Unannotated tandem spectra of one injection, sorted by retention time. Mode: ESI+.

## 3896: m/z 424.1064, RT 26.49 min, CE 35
172.9992,31.10|213.1372,2.33|261.9221,100.00|303.9814,2.91|309.6864,2.11|359.8414,5.09|
386.6819,2.19|388.0499,5.55|406.0858,8.56

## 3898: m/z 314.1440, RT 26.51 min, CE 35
134.9070,29.25|295.7339,9.00|296.7141,100.00

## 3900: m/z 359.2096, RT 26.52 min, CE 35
132.9164,4.44|134.1160,2.82|150.9857,100.00|151.9866,63.53|197.1778,2.36|227.1268,2.00|
312.8062,7.11|313.8863,23.72|340.3741,15.42|341.2964,7.95

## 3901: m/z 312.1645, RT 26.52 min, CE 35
146.0285,3.28|182.0899,5.98|183.0902,4.30|220.2581,2.27|258.2005,2.62|258.9934,2.60|
266.1025,5.62|267.1619,3.81|276.0161,8.78|277.0362,12.51|284.3549,9.21|293.9758,100.00|
295.2381,7.62|302.8400,13.93

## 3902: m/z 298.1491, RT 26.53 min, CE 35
101.0045,18.58|118.8653,70.46|124.0698,3.46|136.0249,19.96|165.9984,5.60|179.9632,31.84|
244.7974,4.01|255.1222,5.08|256.3152,3.88|262.9299,100.00|275.3320,2.97|280.0088,27.29|
280.7625,41.14|288.9375,4.82

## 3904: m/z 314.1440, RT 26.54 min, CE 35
134.8925,31.57|296.7128,100.00

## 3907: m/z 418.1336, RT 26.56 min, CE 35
134.0148,5.52|136.0045,2.09|152.0781,13.90|170.0488,19.95|332.2487,28.52|338.2057,9.05|
356.2523,40.53|374.2231,100.00|382.2398,2.05|400.1118,54.54

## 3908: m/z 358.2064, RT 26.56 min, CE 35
150.9918,100.00|152.0468,79.93|197.1447,2.65|239.0006,2.46|294.1780,2.52|312.8163,9.92|
313.8940,30.40|320.3868,2.99|322.9530,4.56|340.3555,28.61|341.2109,19.59|347.1780,3.93|
350.1940,4.85

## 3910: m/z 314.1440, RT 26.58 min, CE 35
135.0049,36.84|286.3107,2.18|296.1136,36.89|296.7802,100.00

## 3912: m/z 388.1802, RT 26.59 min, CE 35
165.0990,15.27|206.0198,19.69|208.0826,14.07|226.1024,56.93|229.0305,38.77|238.9477,100.00|
247.1283,53.66|258.7373,14.26|281.0694,10.95|294.9158,11.10|327.3745,11.29|358.1669,14.27|
370.2700,57.08|371.3528,14.48

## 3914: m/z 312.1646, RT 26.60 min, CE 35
114.9535,2.31|133.0468,5.49|215.1528,2.18|263.1651,3.13|266.0923,10.87|267.0738,4.61|
271.0150,2.25|277.0786,12.87|293.9934,100.00|295.0277,11.52

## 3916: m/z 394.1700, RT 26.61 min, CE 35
147.0308,8.95|178.9728,42.24|196.9842,77.78|215.0281,100.00|232.1511,31.91|302.1010,8.12|
322.6971,8.67|335.2057,14.55|340.8997,20.63|347.9561,25.17|358.2542,28.81|359.1503,11.33|
375.7259,13.98|376.3977,7.13

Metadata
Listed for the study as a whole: Petroselinum crispum, blank sample
MS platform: LTQ-FT (Thermo Fisher Scientific)
This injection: tissue: shoot; organism: Petroselinum crispum; cultivar: Paramount; treatment: greenhouse grown, 34S labeled
Project: LC-MS analysis of parsley
